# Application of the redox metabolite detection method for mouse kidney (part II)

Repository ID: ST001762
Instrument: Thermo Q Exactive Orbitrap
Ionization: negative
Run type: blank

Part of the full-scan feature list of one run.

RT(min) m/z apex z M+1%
2.27 313.165 7.7e4 - -
2.27 369.204 6.5e4 - -
2.27 416.208 6.4e4 - -
2.29 426.225 3.0e5 - -
2.29 167.054 4.5e5 - -
2.29 79.957 4.4e5 - -
2.29 348.182 4.4e5 1 17
2.29 293.176 3.9e5 1 20
2.29 284.150 3.9e5 - -
2.29 207.114 3.7e5 - -
2.29 223.028 3.0e5 - -
2.29 220.117 2.4e5 - -
2.29 266.139 2.3e5 - -
2.29 323.161 2.3e5 - -
2.29 414.192 2.2e5 - -
2.29 262.152 2.1e5 - -
2.29 299.026 1.9e5 - -
2.29 363.145 1.8e5 - -
2.29 407.230 1.7e5 - -
2.29 272.129 1.7e5 - -
2.29 270.135 1.6e5 - -
2.29 252.124 1.5e5 - -
2.29 454.175 1.5e5 - -
2.29 203.056 1.4e5 - -
2.29 282.098 1.3e5 - -
2.29 328.140 1.3e5 - -
2.29 258.098 1.3e5 - -
2.29 471.234 1.2e5 - -
2.29 355.140 1.2e5 - -
2.29 461.240 1.2e5 - -
2.29 371.066 1.2e5 - -
2.29 357.145 1.1e5 - -
2.29 250.153 1.1e5 - -
2.29 274.156 1.1e5 - -
2.29 373.045 1.0e5 - -
2.29 391.207 1.0e5 - -
2.29 311.133 9.8e4 - -
2.29 514.285 9.7e4 - -
2.29 299.113 9.1e4 - -
2.29 549.292 7.7e4 - -
